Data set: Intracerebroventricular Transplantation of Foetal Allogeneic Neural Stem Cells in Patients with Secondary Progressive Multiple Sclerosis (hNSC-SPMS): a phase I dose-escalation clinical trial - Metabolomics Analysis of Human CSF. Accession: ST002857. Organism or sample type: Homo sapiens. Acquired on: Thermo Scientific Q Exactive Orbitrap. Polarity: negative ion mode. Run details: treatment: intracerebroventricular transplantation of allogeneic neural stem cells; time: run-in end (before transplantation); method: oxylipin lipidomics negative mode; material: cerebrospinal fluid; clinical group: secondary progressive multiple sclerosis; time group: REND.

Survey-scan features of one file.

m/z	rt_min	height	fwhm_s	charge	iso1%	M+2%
425.1100	4.68	3.5e4	6	1	26	-
325.7967	4.68	3.4e4	6	-	-	-
324.5696	4.68	2.6e4	4	-	-	-
283.9944	4.68	2.6e4	5	-	-	-
255.1966	4.69	4.6e4	23	-	-	-
436.9709	4.69	2.4e4	2	-	-	-
495.0492	4.69	3.0e5	2	1	36	23
299.2593	4.69	1.8e5	3	1	21	-
449.0436	4.69	9.2e4	4	1	40	27
463.2341	4.69	6.3e4	19	-	-	-
485.0203	4.69	6.0e4	2	1	47	56
134.8935	4.69	2.1e4	18	-	-	-
361.1669	4.70	1.5e5	3	1	16	-
461.1591	4.70	6.0e4	8	-	-	-
159.8929	4.70	3.7e4	19	-	-	-
351.1380	4.70	3.3e4	3	-	-	-
560.3804	4.70	2.1e4	2	-	-	-
367.2161	4.71	2.5e5	3	1	18	-
259.1191	4.71	5.4e4	2	-	-	-
389.0415	4.71	4.9e4	5	1	32	-
653.3019	4.71	3.9e4	3	1	41	-
493.0698	4.71	1.6e5	3	1	41	24
483.0409	4.71	3.5e4	3	1	40	63
345.2285	4.71	2.2e4	2	-	-	-
116.9196	4.72	2.9e4	18	-	-	-
327.2543	4.72	2.4e4	3	-	-	-
201.1128	4.72	2.4e4	19	-	-	-
291.2003	4.72	2.3e4	3	-	-	-
115.9194	4.73	2.2e5	19	-	-	-
411.2425	4.73	1.0e5	2	1	20	-
499.0722	4.74	5.6e4	3	1	41	61
455.2684	4.74	3.7e4	2	-	-	-
509.1005	4.74	3.5e4	3	1	45	-
333.1380	4.75	4.2e4	4	-	-	-
379.1435	4.75	2.7e4	4	-	-	-
559.0391	4.75	2.4e4	4	-	-	-
107.0238	4.75	2.2e4	18	-	-	-
451.0234	4.76	2.7e4	2	-	-	-
295.0318	4.76	2.1e4	3	-	-	-
271.2281	4.77	1.1e5	3	1	15	-
649.0889	4.77	7.7e4	2	1	59	68
595.1015	4.77	3.5e4	2	1	60	-
571.0471	4.77	2.7e4	2	-	-	-
659.1184	4.78	2.1e5	2	1	49	38
525.0412	4.78	1.0e5	2	1	44	32
521.0828	4.78	6.0e4	3	1	50	-
434.9912	4.78	2.8e4	2	-	-	-
376.0423	4.78	2.5e4	3	-	-	-
561.0179	4.78	2.4e4	1	-	-	-
613.1133	4.78	2.4e4	2	-	-	-
393.1051	4.78	2.3e4	9	-	-	-
583.0292	4.78	3.2e4	2	1	40	-
305.2155	4.78	2.6e4	3	-	-	-
248.0799	4.78	2.2e4	18	-	-	-
493.1242	4.79	2.2e5	2	1	36	-
568.4414	4.79	1.5e5	3	-	-	-
443.0630	4.79	6.6e4	1	-	-	-
313.0424	4.79	3.2e5	2	1	15	12
407.0863	4.79	2.3e5	2	1	19	-
685.1159	4.79	1.4e5	2	1	52	-
671.4169	4.79	9.3e4	2	-	-	-
477.0751	4.79	8.8e4	1	-	-	-
453.0926	4.79	5.4e4	2	-	-	-
743.1402	4.79	5.2e4	2	-	-	-
471.0798	4.79	5.0e4	2	-	-	-
359.0475	4.79	4.6e4	2	-	-	-
317.1971	4.79	4.6e4	1	-	-	-
395.2434	4.79	3.4e4	2	-	-	-
479.1090	4.79	3.1e4	2	-	-	-
134.0348	4.80	2.9e4	19	-	-	-
403.9365	4.80	7.5e4	2	-	-	-
527.0208	4.81	2.5e5	2	-	-	-
433.0119	4.81	1.6e5	2	-	-	-
139.0059	4.81	8.6e4	32	-	-	-
223.6767	4.81	3.2e5	2	-	-	-
551.1477	4.81	3.2e5	4	-	-	-
224.6719	4.81	3.1e5	2	-	-	-
239.6702	4.81	2.5e5	1	-	-	-
147.0292	4.81	2.4e5	2	-	-	-
240.6652	4.81	2.0e5	1	-	-	-
103.0387	4.81	2.0e5	13	-	-	-
287.0619	4.81	1.9e5	1	-	-	-
137.0260	4.81	1.5e5	2	-	-	-
192.9803	4.81	1.5e5	3	-	-	-
299.0510	4.81	1.1e5	4	-	-	-
450.0615	4.81	1.1e5	3	-	-	-
120.0555	4.81	9.5e4	9	-	-	-
164.8208	4.82	3.1e5	3	-	-	-
226.0068	4.82	2.8e5	3	-	-	-
286.0648	4.82	2.4e5	3	-	-	-
282.9950	4.82	2.1e5	3	-	-	-
505.0520	4.82	1.4e5	4	-	-	-
118.9611	4.82	2.5e5	3	-	-	-
221.0485	4.82	2.4e5	3	-	-	-
431.0325	4.82	1.7e5	3	-	-	-
140.0705	4.82	1.6e5	3	-	-	-
449.0442	4.82	1.3e5	5	-	-	-
553.1467	4.82	1.0e5	4	-	-	-
207.0871	4.83	2.1e5	3	-	-	-
227.0038	4.83	1.8e5	3	-	-	-
171.0265	4.83	1.0e5	6	-	-	-
133.9847	4.83	9.9e4	4	-	-	-
145.0494	4.83	7.8e4	4	-	-	-
271.0129	4.83	3.1e5	3	-	-	-
377.0387	4.83	2.7e5	2	-	-	-
554.1277	4.83	2.6e5	2	-	-	-
284.0853	4.83	2.1e5	3	-	-	-
169.0336	4.83	2.0e5	3	-	-	-
312.1721	4.83	1.8e5	2	-	-	-
567.1428	4.83	1.4e5	2	-	-	-
300.0256	4.84	1.8e5	6	-	-	-
242.0383	4.84	1.7e5	3	-	-	-
552.1489	4.84	1.2e5	4	-	-	-
191.0190	4.85	9.6e4	27	-	-	-
443.3492	4.85	1.5e5	2	-	-	-
729.1788	4.85	7.9e4	7	-	-	-
653.3018	4.85	6.6e4	2	-	-	-
135.0471	4.86	1.8e5	4	-	-	-
447.3328	4.86	7.6e4	2	-	-	-
358.0138	4.86	7.3e4	3	-	-	-
561.0399	4.86	7.2e4	1	-	-	-
577.0873	4.86	6.0e4	2	-	-	-
659.0272	4.86	9.2e4	3	1	62	-
187.0969	4.86	6.6e4	2	-	-	-
659.0820	4.86	6.5e4	2	-	-	-
379.1564	4.86	4.2e4	2	-	-	-
423.0741	4.87	1.9e5	4	1	37	42
218.9823	4.87	5.3e4	5	-	-	-
615.0742	4.87	3.8e4	2	-	-	-
315.0580	4.87	2.1e5	4	1	29	-
445.3173	4.87	4.0e4	2	-	-	-
168.1021	4.87	3.2e4	24	-	-	-
224.6744	4.87	2.8e4	3	-	-	-
162.0188	4.87	2.7e4	24	-	-	-
299.2590	4.88	9.1e4	2	-	-	-
586.9872	4.88	5.2e4	2	-	-	-
599.0598	4.88	5.0e4	2	-	-	-
166.0864	4.88	4.8e4	24	-	-	-
512.2371	4.88	3.4e4	7	-	-	-
429.2977	4.88	2.8e4	2	-	-	-
301.0232	4.88	1.1e5	5	-	-	-
249.1494	4.88	6.5e4	3	-	-	-
311.2017	4.88	4.9e4	3	-	-	-
173.1174	4.88	3.8e4	3	-	-	-
157.0973	4.88	3.7e4	8	-	-	-
133.0396	4.88	2.7e4	24	-	-	-
164.9264	4.88	2.3e4	10	-	-	-
483.0411	4.89	9.2e4	3	1	36	-
137.0264	4.89	7.3e4	2	-	-	-
137.0709	4.89	5.2e4	24	-	-	-
143.0452	4.89	5.1e4	24	-	-	-
149.0710	4.89	3.8e4	24	-	-	-
226.0112	4.89	3.3e4	2	-	-	-
135.0552	4.89	2.8e4	2	-	-	-
537.0960	4.89	2.2e4	2	-	-	-
161.8931	4.89	2.2e4	23	-	-	-
150.0662	4.89	8.3e4	25	-	-	-
123.0551	4.89	6.3e4	25	-	-	-
451.0579	4.89	4.9e4	2	-	-	-
131.0702	4.89	4.1e4	24	-	-	-
125.0708	4.89	3.5e4	12	-	-	-
463.0588	4.89	2.6e4	2	-	-	-
176.0821	4.89	2.5e4	2	-	-	-
159.1017	4.89	2.4e4	24	-	-	-
432.0323	4.89	2.3e4	3	-	-	-
509.0643	4.90	3.0e4	2	-	-	-
594.1230	4.90	3.0e4	24	-	-	-
405.1926	4.90	2.8e4	2	-	-	-
107.0237	4.90	2.7e4	3	-	-	-
163.0867	4.90	2.6e4	6	-	-	-
597.0812	4.91	2.1e5	2	1	59	38
566.3468	4.91	5.6e4	2	1	30	-
199.1333	4.91	4.6e4	24	-	-	-
508.0306	4.91	3.6e4	3	-	-	-
303.9887	4.91	2.9e4	14	-	-	-
153.0659	4.91	2.9e4	23	-	-	-
164.8946	4.91	2.3e4	23	-	-	-
229.1441	4.91	2.3e4	22	-	-	-
407.1874	4.92	2.5e5	6	1	26	-
369.3010	4.92	5.0e4	3	1	28	-
275.1504	4.92	4.8e4	2	-	-	-
475.1749	4.92	3.9e4	6	-	-	-
201.0376	4.92	3.6e4	14	-	-	-
183.0110	4.92	2.6e4	6	-	-	-
416.9805	4.92	2.3e4	2	-	-	-
439.1530	4.92	2.2e4	22	-	-	-
445.3169	4.92	3.3e4	2	-	-	-
249.9782	4.92	2.4e4	23	-	-	-
185.0812	4.92	2.2e4	24	-	-	-
467.1235	4.93	6.2e4	4	1	45	-
397.1587	4.93	5.6e4	5	-	-	-
520.3856	4.93	4.0e4	2	-	-	-
399.1553	4.93	2.2e4	6	-	-	-
451.2138	4.93	2.1e4	6	-	-	-
223.3758	4.93	8.8e4	1	-	-	-
239.4455	4.93	7.0e4	1	-	-	-
509.1006	4.94	2.9e5	2	1	39	27
499.0721	4.94	2.6e5	3	1	36	57
301.0058	4.94	2.3e5	3	-	-	-
419.0509	4.94	1.8e5	3	1	28	22
441.0327	4.94	1.4e5	3	1	30	-
343.0527	4.94	1.4e5	2	-	-	-
553.1272	4.94	1.2e5	3	1	42	30
228.9658	4.94	1.0e5	2	-	-	-
635.0367	4.94	8.2e4	2	1	53	70
271.0131	4.94	6.0e4	3	-	-	-
222.6831	4.94	5.2e4	1	-	-	-
302.0050	4.94	5.2e4	2	-	-	-
480.3090	4.94	4.3e4	2	-	-	-
608.3186	4.94	4.3e4	2	-	-	-
377.0378	4.94	3.9e4	3	-	-	-
491.0905	4.94	3.9e4	3	1	50	-
530.3026	4.94	3.5e4	3	-	-	-
567.1433	4.94	3.1e4	3	-	-	-
759.0442	4.94	2.6e4	2	-	-	-
645.0660	4.95	2.1e5	2	1	57	40
347.2441	4.95	1.0e5	2	1	29	-
509.0088	4.95	7.6e4	2	1	42	-
409.1359	4.95	3.5e4	2	-	-	-
667.0481	4.95	3.4e4	2	1	57	-
418.9592	4.95	2.7e4	4	-	-	-
337.2155	4.95	2.6e4	3	-	-	-
658.1587	4.95	2.6e4	13	-	-	-
526.0908	4.95	2.5e4	3	-	-	-
689.0928	4.95	2.4e4	3	-	-	-
713.0539	4.95	2.1e4	2	-	-	-
583.0288	4.95	7.2e4	3	1	54	33
341.2697	4.95	2.8e4	3	-	-	-
647.1083	4.96	2.9e4	2	-	-	-
648.1106	4.96	2.8e4	2	-	-	-
307.1950	4.96	3.2e5	3	1	17	-
269.2123	4.96	1.3e5	8	1	20	-
261.1345	4.96	6.1e4	3	-	-	-
484.0413	4.96	5.9e4	3	-	-	-
649.1073	4.96	3.5e4	2	-	-	-
469.3650	4.96	2.4e4	2	-	-	-
567.4380	4.97	3.2e5	4	1	35	7
381.2317	4.97	2.3e5	3	1	23	-
106.0397	4.97	4.5e4	16	-	-	-
108.0441	4.97	2.6e4	24	-	-	-
635.4259	4.98	5.2e4	4	1	36	-
585.4487	4.98	2.9e4	4	-	-	-
127.0371	4.98	2.2e4	13	-	-	-
165.0658	4.98	2.1e4	18	-	-	-
126.0548	4.99	6.1e4	16	-	-	-
239.4446	4.99	4.0e4	8	-	-	-
627.4962	4.99	2.8e4	4	1	47	-
171.0655	4.99	2.2e4	24	-	-	-
557.3357	4.99	2.2e4	4	-	-	-
597.0812	5.00	2.1e5	3	1	47	34
643.0866	5.00	6.6e4	3	1	57	-
633.0577	5.00	2.8e4	2	-	-	-
305.2157	5.00	2.5e4	2	-	-	-
423.0741	5.00	1.5e5	3	1	33	56
425.2581	5.00	1.3e5	3	1	23	-
469.2841	5.00	6.4e4	3	1	36	-
472.3280	5.00	4.4e4	3	-	-	-
513.3103	5.00	3.8e4	3	-	-	-
316.0572	5.00	3.0e4	7	-	-	-
417.2107	5.00	2.8e4	8	-	-	-
309.0836	5.00	2.8e4	1	-	-	-
503.0667	5.00	2.5e4	3	-	-	-
289.9369	5.00	2.5e4	23	-	-	-
237.0437	5.00	2.4e4	3	-	-	-
463.0956	5.01	3.1e5	3	1	34	22
419.0509	5.01	3.0e5	3	1	35	19
499.0722	5.01	2.7e5	3	1	35	56
343.0527	5.01	2.4e5	3	1	20	11
441.0327	5.01	2.1e5	3	1	27	18
553.1273	5.01	1.0e5	3	1	40	31
271.0132	5.01	9.5e4	2	-	-	-
302.0049	5.01	7.5e4	3	-	-	-
727.4431	5.01	5.6e4	2	1	45	-
347.0114	5.01	4.7e4	3	-	-	-
526.0911	5.01	2.4e4	3	-	-	-
491.0904	5.01	2.2e4	3	-	-	-
253.0753	5.01	2.1e4	2	-	-	-
228.9658	5.01	1.4e5	3	-	-	-
377.0384	5.01	5.3e4	3	-	-	-
303.0025	5.01	4.5e4	3	-	-	-
229.9653	5.01	2.4e4	2	-	-	-
347.2441	5.02	1.3e5	2	1	18	-
544.3857	5.02	1.0e5	3	1	33	-
299.2017	5.02	8.7e4	2	-	-	-
227.2013	5.02	5.9e4	3	-	-	-
323.2205	5.02	4.5e4	5	-	-	-
337.2151	5.02	4.4e4	2	-	-	-
556.3176	5.02	2.8e4	3	-	-	-
247.1186	5.02	2.2e4	3	-	-	-
187.1333	5.02	2.2e4	13	-	-	-
281.2488	5.02	2.1e4	7	-	-	-
566.3465	5.03	3.2e5	2	1	35	-
255.2329	5.03	2.2e5	5	1	18	-
226.0064	5.03	1.8e5	4	-	-	-
283.2644	5.03	1.1e5	5	1	23	-
593.4539	5.03	7.5e4	4	1	33	-
431.0327	5.03	7.0e4	5	1	33	-
463.2341	5.03	6.3e4	25	1	31	-
446.1609	5.03	4.0e4	3	-	-	-
634.3341	5.03	3.8e4	3	-	-	-
451.0585	5.03	3.4e4	4	-	-	-
208.9757	5.03	3.0e4	6	-	-	-
116.9196	5.03	2.9e4	12	-	-	-
452.2783	5.03	2.6e4	3	-	-	-
506.3249	5.03	2.4e4	2	-	-	-
551.1117	5.03	2.3e4	7	-	-	-
351.2519	5.03	2.3e4	6	-	-	-
647.1099	5.03	3.3e5	2	1	55	71
613.0750	5.03	9.6e4	3	1	58	45
653.4063	5.03	7.8e4	2	1	36	-
511.2338	5.03	7.4e4	25	-	-	-
674.1286	5.03	4.5e4	2	1	59	-
233.0280	5.03	4.2e4	2	-	-	-
255.1964	5.03	3.2e4	23	-	-	-
511.0980	5.03	3.1e4	3	-	-	-
701.1661	5.03	2.9e4	1	-	-	-
307.0473	5.04	7.3e4	3	-	-	-
429.2858	5.04	3.8e4	3	-	-	-
159.0085	5.04	3.7e4	3	-	-	-
291.0161	5.04	3.5e4	2	-	-	-
393.1048	5.04	2.7e4	4	-	-	-
611.1327	5.04	2.5e4	2	-	-	-
356.1867	5.04	2.5e4	3	-	-	-
659.0820	5.04	2.1e4	2	-	-	-
569.0677	5.04	1.8e5	3	1	40	29
433.0118	5.04	6.5e4	4	1	44	27
510.1009	5.04	5.6e4	4	-	-	-
223.3749	5.04	5.5e4	5	-	-	-
222.6791	5.04	5.2e4	3	-	-	-
238.6721	5.04	3.4e4	2	-	-	-
375.0249	5.05	7.2e4	10	1	26	-
559.0388	5.05	6.3e4	3	1	45	66
689.4124	5.05	2.2e4	3	-	-	-
342.2652	5.06	3.1e4	2	-	-	-
311.0629	5.06	2.5e4	4	-	-	-
483.0409	5.08	1.9e5	5	1	33	57
537.0959	5.08	8.7e4	3	1	45	-
502.3751	5.08	4.0e4	2	-	-	-
531.3175	5.09	8.8e4	3	1	24	-
448.0475	5.09	4.6e4	2	-	-	-
539.0935	5.10	2.8e5	3	1	45	29
602.0892	5.10	1.9e5	3	1	46	31
699.0766	5.10	1.8e5	4	1	47	43
507.0021	5.10	1.2e5	3	1	34	-
240.0635	5.10	9.9e4	3	-	-	-
564.3443	5.10	5.2e4	2	1	47	-
615.1099	5.10	3.8e4	2	1	42	-
643.0584	5.10	3.8e4	3	-	-	-
539.0122	5.10	3.7e4	3	1	48	-
537.0775	5.10	2.9e4	2	-	-	-
342.9601	5.10	2.9e4	4	-	-	-
700.9824	5.10	2.7e4	2	-	-	-
320.9771	5.10	2.3e4	2	-	-	-
563.0360	5.10	2.1e4	3	-	-	-
453.0364	5.11	2.7e5	3	1	25	-
232.9244	5.11	2.2e5	3	-	-	-
671.1002	5.11	2.1e5	2	1	65	55
350.9698	5.11	1.7e5	2	1	22	12
465.0561	5.11	1.6e5	2	1	33	59
491.0903	5.11	1.2e5	3	1	36	-
305.9635	5.11	1.0e5	3	-	-	-
653.0865	5.11	9.2e4	4	1	57	35
561.0569	5.11	7.7e4	3	1	40	21
643.1417	5.11	6.2e4	4	1	66	35
581.0473	5.11	6.0e4	3	-	-	-
527.0210	5.11	5.4e4	3	1	38	-
589.0702	5.11	4.5e4	3	1	52	43
582.0489	5.11	4.4e4	3	1	56	-
641.0171	5.11	4.2e4	2	-	-	-
317.0187	5.11	3.6e4	2	-	-	-
490.9983	5.11	3.4e4	2	-	-	-
233.9239	5.11	3.4e4	3	-	-	-
642.0172	5.11	3.1e4	3	-	-	-
533.0055	5.11	3.1e4	2	-	-	-
171.0191	5.11	2.6e4	23	-	-	-
358.9934	5.11	2.3e4	17	-	-	-
607.0006	5.11	2.2e4	3	-	-	-
275.9712	5.11	2.2e4	2	-	-	-
607.0682	5.11	2.2e4	3	-	-	-
637.0676	5.11	2.1e4	2	-	-	-
347.0113	5.11	2.4e5	3	1	24	13
645.0663	5.11	1.8e5	3	1	60	42
418.9591	5.11	1.6e5	2	1	30	20
274.9718	5.11	1.3e5	3	-	-	-
667.0483	5.11	1.2e5	3	1	62	42
731.0669	5.11	1.2e5	2	1	54	44
393.0169	5.11	8.1e4	3	-	-	-
306.9611	5.11	6.8e4	3	-	-	-
627.1087	5.11	5.0e4	4	1	63	-
389.0584	5.11	3.6e4	3	-	-	-
689.0925	5.11	3.5e4	4	1	44	-
713.0527	5.11	3.1e4	3	1	58	-
576.9982	5.11	2.9e4	2	-	-	-
216.1237	5.11	2.7e4	23	-	-	-
471.0249	5.11	2.6e4	3	-	-	-
624.1088	5.11	2.4e4	4	-	-	-
675.0690	5.11	2.2e4	2	-	-	-
643.0150	5.11	2.2e4	3	-	-	-
635.0372	5.12	2.4e5	3	1	49	67
315.0580	5.12	1.7e5	3	-	-	-
